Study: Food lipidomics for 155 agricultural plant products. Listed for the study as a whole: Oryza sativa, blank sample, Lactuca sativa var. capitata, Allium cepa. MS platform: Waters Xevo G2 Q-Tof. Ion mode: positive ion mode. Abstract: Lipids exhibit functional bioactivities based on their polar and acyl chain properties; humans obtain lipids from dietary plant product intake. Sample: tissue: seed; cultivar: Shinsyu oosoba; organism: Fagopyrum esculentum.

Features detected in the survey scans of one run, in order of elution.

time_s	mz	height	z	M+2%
708	1031.9738	9.8e2	1	-
708	309.2233	7.9e2	-	-
709	371.3111	1.0e3	-	-
709	183.1025	7.7e2	-	-
709	185.1196	6.2e2	-	-
709	996.9044	8.1e2	-	-
709	420.3205	1.5e3	-	-
709	252.1842	7.1e2	-	-
709	163.1310	6.4e2	-	-
709	171.1492	1.1e3	-	-
709	129.1071	8.9e2	-	-
709	157.0831	8.6e2	-	-
710	164.9585	7.9e2	-	-
710	139.0496	6.0e2	-	-
710	399.3391	1.0e3	-	-
710	1021.9193	1.0e3	-	-
710	195.1233	9.3e2	-	-
711	1019.9676	7.5e2	-	-
711	1057.9423	6.7e2	-	-
711	114.0957	6.1e2	-	-
711	444.4004	1.2e3	-	-
711	211.1357	7.7e2	-	-
711	171.1452	1.2e3	-	-
711	716.5367	7.5e2	-	-
711	117.0906	6.4e2	-	-
712	205.0879	8.7e2	-	-
712	718.5352	8.6e2	-	-
712	1022.9059	6.4e2	1	-
712	1057.9863	7.6e2	-	-
712	237.1661	6.3e2	-	-
713	183.1033	1.0e3	-	-
713	171.1492	1.0e3	-	-
713	193.1405	7.3e2	-	-
713	115.0763	1.2e3	-	-
713	197.1138	6.3e2	-	-
713	444.4081	6.0e2	-	-
713	876.7998	8.4e2	-	-
714	1057.9799	9.6e2	1	-
714	246.1693	7.0e2	-	-
714	193.1441	1.1e3	-	-
714	183.1001	9.0e2	-	-
714	302.1519	6.7e2	-	-
714	123.9318	6.2e2	-	-
714	293.1668	8.6e2	-	-
714	187.0993	8.2e2	-	-
714	1037.8871	7.0e2	-	-
714	211.1317	1.3e3	-	-
715	195.1123	7.5e2	-	-
715	428.3807	6.5e2	-	-
715	371.3189	8.3e2	-	-
715	450.3475	8.2e2	-	-
716	449.3389	9.8e2	-	-
716	309.2235	8.0e2	-	-
716	207.1601	7.0e2	-	-
716	227.1691	6.6e2	-	-
716	234.1303	6.5e2	-	-
716	992.9466	6.2e2	-	-
716	1044.9717	1.1e3	-	-
716	187.1305	7.4e2	-	-
717	193.1484	1.2e3	-	-
717	139.0427	6.2e2	-	-
717	171.1050	8.8e2	-	-
717	1196.1263	7.1e2	-	-
717	1042.9807	7.0e2	-	-
717	129.1033	1.6e3	-	-
717	371.3126	1.2e3	-	-
717	444.3990	7.1e2	-	-
718	1043.9715	9.9e2	-	-
718	338.3459	7.2e2	-	-
718	211.1340	7.9e2	-	-
718	229.1977	7.2e2	-	-
719	151.0955	1.3e3	-	-
719	169.0827	9.3e2	-	-
719	171.1487	1.2e3	-	-
719	195.1305	8.9e2	-	-
719	153.0933	8.7e2	-	-
719	257.1387	6.3e2	-	-
719	188.9586	1.5e3	-	-
720	413.2633	9.0e2	-	-
720	227.1986	7.9e2	-	-
720	237.1596	7.3e2	-	-
720	902.8072	7.0e2	-	-
720	444.4073	1.3e3	-	-
720	371.3172	7.2e2	-	-
720	251.1837	1.9e3	-	-
720	399.3466	1.5e3	1	-
720	171.1548	8.6e2	-	-
720	157.0864	7.4e2	-	-
720	1068.9895	6.3e2	-	-
720	139.0471	6.2e2	-	-
721	1042.9597	7.1e2	-	-
721	195.1142	6.0e2	-	-
722	371.3099	8.3e2	-	-
722	444.4013	1.1e3	-	-
722	1016.9278	7.8e2	-	-
722	420.3205	1.8e3	-	-
723	103.1147	7.7e2	-	-
723	169.0866	1.2e3	-	-
723	201.1116	1.2e3	-	-
723	449.3373	9.9e2	-	-
723	716.5218	9.3e2	-	-
723	193.1435	1.3e3	-	-
723	1042.9747	8.4e2	-	-
723	114.0916	8.2e2	-	-
724	183.1029	1.4e3	-	-
724	413.2685	9.1e2	-	-
724	199.1690	7.9e2	-	-
724	244.1637	6.0e2	-	-
724	1043.9671	7.6e2	-	-
724	102.0906	7.4e2	-	-
724	213.1130	6.5e2	-	-
725	139.0533	6.8e2	-	-
725	371.3223	7.1e2	-	-
725	211.1277	6.8e2	-	-
725	103.1124	1.2e3	-	-
726	478.3554	7.3e2	-	-
726	874.7778	9.3e2	-	-
726	428.3814	1.0e3	-	-
727	153.0960	9.2e2	-	-
727	309.2270	7.2e2	-	-
727	167.0998	6.7e2	-	-
727	444.4058	8.1e2	-	-
727	718.5458	6.7e2	-	-
727	213.1094	8.9e2	-	-
727	211.1322	6.9e2	-	-
728	205.0867	8.5e2	-	-
728	117.0943	8.1e2	-	-
728	309.2217	6.6e2	-	-
728	338.3374	6.6e2	-	-
728	229.2026	6.3e2	-	-
728	139.0801	6.0e2	-	-
728	251.1660	1.2e3	-	-
728	195.1231	9.9e2	-	-
729	269.1719	8.3e2	-	-
729	400.3429	6.4e2	-	-
729	167.1075	6.3e2	-	-
729	450.3509	8.5e2	-	-
729	199.1770	6.7e2	-	-
729	226.1802	6.6e2	-	-
729	193.1457	1.3e3	-	-
729	205.0825	6.6e2	-	-
729	393.2893	6.5e2	-	-
730	171.1487	1.2e3	-	-
730	211.1269	1.1e3	-	-
730	207.1613	6.5e2	-	-
730	157.0868	7.7e2	-	-
730	371.3168	1.2e3	-	-
730	211.0954	8.0e2	-	-
731	449.3392	1.0e3	-	-
731	384.3426	1.3e3	-	-
731	420.3322	1.1e3	-	-
731	205.0860	7.0e2	-	-
731	309.2196	7.1e2	-	-
731	139.0428	6.1e2	-	-
731	185.1192	6.2e2	-	-
732	193.1418	1.2e3	-	-
732	716.5204	6.9e2	-	-
732	213.1096	6.2e2	-	-
732	111.0923	6.1e2	-	-
732	229.1425	6.1e2	-	-
733	195.1237	8.1e2	-	-
733	393.2845	6.9e2	-	-
733	211.1329	7.7e2	-	-
733	117.0921	6.5e2	-	-
733	130.1617	6.1e2	-	-
733	420.3243	1.0e3	1	-
734	399.3434	1.1e3	-	-
734	190.9582	1.6e3	-	-
735	205.0896	7.9e2	-	-
735	283.2643	7.5e2	-	-
735	716.5335	7.2e2	-	-
735	155.1064	7.1e2	-	-
735	338.3348	6.6e2	-	-
735	255.1623	6.5e2	-	-
735	227.1266	1.3e3	-	-
735	201.1125	6.9e2	-	-
735	506.3775	7.8e2	-	-
736	195.1207	8.1e2	-	-
736	274.1616	6.2e2	-	-
737	293.1998	7.8e2	-	-
737	279.1579	1.7e3	-	-
737	477.3675	7.5e2	-	-
737	151.0967	9.6e2	-	-
737	902.8217	6.8e2	-	-
738	309.2230	8.2e2	-	-
738	185.1131	7.8e2	-	-
738	193.1452	1.2e3	-	-
738	267.1532	9.8e2	-	-
738	449.3369	9.6e2	-	-
738	205.0846	9.0e2	-	-
738	900.8117	6.2e2	-	-
738	102.0937	7.6e2	-	-
738	129.0995	1.1e3	-	-
739	420.3058	7.9e2	-	-
739	207.1624	7.3e2	-	-
739	155.1099	6.5e2	-	-
739	716.5125	6.0e2	1	-
739	213.1090	6.4e2	-	-
739	237.1754	6.5e2	-	-
740	129.1024	1.6e3	-	-
740	171.1480	1.3e3	-	-
740	211.1328	6.7e2	-	-
740	413.2725	6.6e2	-	-
740	293.1949	6.1e2	-	-
740	444.3854	6.0e2	-	-
741	450.3536	7.7e2	-	-
741	450.3252	7.4e2	-	-
741	226.1803	6.3e2	-	-
742	444.4015	9.0e2	-	-
742	399.3464	1.3e3	-	-
742	185.1194	7.4e2	-	-
742	265.2010	7.2e2	-	-
742	195.1246	1.3e3	-	-
742	171.0984	7.7e2	-	-
742	199.1703	6.6e2	-	-
743	371.3147	1.4e3	-	-
743	183.1001	9.3e2	-	-
743	167.1082	6.5e2	-	-
744	188.9585	1.4e3	-	-
744	125.9317	9.0e2	-	-
744	414.2613	9.0e2	-	-
744	338.3431	8.7e2	-	-
744	156.1383	8.3e2	-	-
744	182.1861	6.6e2	-	-
744	229.1437	7.1e2	-	-
745	207.1560	7.8e2	-	-
745	195.1327	6.5e2	-	-
745	102.0923	6.5e2	-	-
745	101.0604	6.2e2	-	-
745	193.1441	1.5e3	-	-
745	111.0798	6.8e2	-	-
745	195.1032	7.2e2	-	-
745	226.1842	6.8e2	-	-
745	444.4144	6.4e2	-	-
746	111.0923	7.1e2	-	-
746	237.1507	6.7e2	-	-
746	253.1428	6.0e2	-	-
746	393.2918	6.1e2	-	-
746	262.1650	7.2e2	-	-
746	117.0869	6.2e2	-	-
746	251.1868	1.5e3	1	-
747	421.3163	6.2e2	-	-
747	183.1024	8.6e2	-	-
747	227.1210	8.8e2	-	-
747	195.1272	7.9e2	-	-
748	199.1808	1.1e3	-	-
748	874.7819	6.9e2	-	-
748	441.2951	6.3e2	-	-
748	267.1476	8.8e2	-	-
748	225.1104	6.1e2	-	-
749	227.1284	1.3e3	-	-
749	183.1002	8.3e2	-	-
750	183.1034	9.1e2	-	-
750	267.1512	8.0e2	-	-
750	255.1597	7.1e2	1	-
750	139.0434	7.0e2	-	-
750	519.2930	6.4e2	-	-
750	428.3812	9.4e2	-	-
750	211.1319	1.1e3	-	-
751	171.1493	1.3e3	-	-
751	101.0617	6.0e2	-	-
751	229.1982	6.6e2	-	-
751	1019.9880	6.0e2	-	-
751	309.2197	7.0e2	-	-
752	205.0855	7.9e2	-	-
752	444.4042	7.7e2	-	-
752	153.0925	7.1e2	-	-
752	190.9592	1.4e3	-	-
752	211.1342	8.3e2	-	-
752	103.1117	1.5e3	-	-
753	371.3146	1.2e3	-	-
753	139.0785	6.8e2	-	-
753	209.1203	6.1e2	-	-
754	227.1299	1.1e3	-	-
754	188.9585	1.6e3	-	-
754	338.3370	6.5e2	-	-
754	187.1329	6.2e2	-	-
754	171.1460	1.6e3	-	-
754	211.1364	1.5e3	-	-
754	166.9571	6.6e2	-	-
754	288.1804	6.0e2	-	-
755	156.1165	6.9e2	-	-
755	151.0990	1.2e3	-	-
755	449.3376	1.1e3	-	-
755	444.4039	9.1e2	-	-
755	718.5227	6.0e2	-	-
756	399.3447	1.2e3	1	-
756	195.1237	1.0e3	-	-
756	427.3717	1.5e3	-	-
756	1044.9806	7.7e2	-	-
757	207.1638	6.0e2	-	-
757	338.3391	6.4e2	-	-
757	199.1687	7.5e2	-	-
757	237.1709	6.4e2	-	-
757	251.1864	1.6e3	1	-
757	413.2699	8.6e2	-	-
757	309.2242	7.4e2	-	-
757	444.4097	6.7e2	-	-
758	427.3791	1.8e3	-	-
758	260.1536	5.9e2	-	-
758	195.1316	8.0e2	-	-
759	157.0861	6.1e2	-	-
759	171.1494	9.9e2	-	-
759	393.2900	7.8e2	-	-
759	450.3632	6.7e2	-	-
759	211.1341	9.5e2	-	-
760	399.3464	1.2e3	-	-
760	211.1308	9.9e2	-	-
760	718.5265	9.5e2	-	-
760	444.4032	7.6e2	-	-
760	153.0900	9.3e2	-	-
760	251.1868	1.6e3	-	-
761	718.5359	8.6e2	-	-
761	115.0769	6.7e2	-	-
762	420.3214	1.0e3	-	-
762	139.0516	6.4e2	-	-
762	267.1524	6.1e2	-	-
762	413.2750	7.3e2	-	-
762	309.2338	7.2e2	-	-
763	227.1277	1.6e3	-	-
763	188.9559	1.7e3	-	-
763	207.1506	9.0e2	-	-
764	193.1265	8.7e2	-	-
764	183.0991	8.5e2	-	-
764	255.1587	7.5e2	-	-
764	139.0476	6.3e2	-	-
765	134.1183	7.1e2	-	-
765	185.1192	6.2e2	-	-
765	392.2847	1.6e3	-	-
765	102.0916	6.7e2	-	-
766	413.2621	8.4e2	-	-
766	190.9580	1.6e3	-	-
766	169.0861	1.5e3	-	-
766	716.5210	9.1e2	-	-
766	137.0948	7.3e2	-	-
766	279.1900	6.2e2	-	-
766	279.1607	1.7e3	-	-
766	251.1824	1.6e3	-	-
766	229.1399	9.2e2	-	-
766	309.2253	8.2e2	-	-
766	201.1145	7.0e2	-	-
767	228.1991	1.8e3	-	-
767	302.1825	8.6e2	-	-
767	261.1491	6.5e2	-	-
767	209.1169	1.4e3	-	-
767	171.1503	1.3e3	-	-
767	420.3148	8.4e2	-	-
767	185.1140	9.6e2	-	-
768	188.9586	1.7e3	-	-
768	183.1020	1.1e3	-	-
768	195.1219	1.0e3	-	-
768	188.9615	1.7e3	-	-
768	171.1450	9.4e2	-	-
768	718.5349	7.6e2	-	-
768	269.1350	6.8e2	-	-
768	129.1038	1.2e3	-	-
768	156.1177	6.2e2	-	-
768	149.0254	1.6e3	-	-
768	293.1836	6.0e2	-	-
768	111.0812	5.9e2	-	-
769	215.1283	1.1e3	-	-
769	228.1970	1.6e3	-	-
770	251.1867	1.7e3	-	-
770	193.1394	6.8e2	-	-
770	392.2832	1.3e3	-	-
770	183.1046	1.0e3	-	-
770	229.1443	8.4e2	-	-
770	234.0554	1.7e3	-	-
770	260.1569	6.0e2	-	-
771	239.1262	7.6e2	-	-
771	525.8586	1.0e3	-	-
771	237.1739	7.4e2	-	-
771	514.8507	6.1e2	-	-
771	467.8013	1.6e3	-	-
771	587.9153	1.5e3	-	-
771	103.1115	6.5e2	-	-
771	539.8809	1.0e3	-	-
771	512.8616	9.8e2	-	-
771	151.0960	8.0e2	-	-
771	157.0866	7.9e2	-	-
771	267.1603	7.8e2	-	-
771	193.1246	6.5e2	-	-
772	542.8842	1.6e3	-	-
772	569.9061	1.4e3	-	-
772	556.8921	1.2e3	-	-
772	213.1480	1.0e3	-	-
772	215.0231	9.0e2	-	-
772	279.1553	9.0e2	-	-
772	526.8747	7.7e2	-	-
772	255.1607	7.4e2	-	-
772	227.1290	1.7e3	-	-
772	481.8186	1.7e3	-	-
772	509.8437	1.0e3	-	-
772	573.9015	8.1e2	-	-
773	716.5332	9.3e2	-	-
773	213.1136	8.3e2	-	-
773	144.9798	6.2e2	-	-
773	157.0889	1.2e3	-	-
773	523.8812	9.2e2	-	-
773	512.8462	8.9e2	-	-
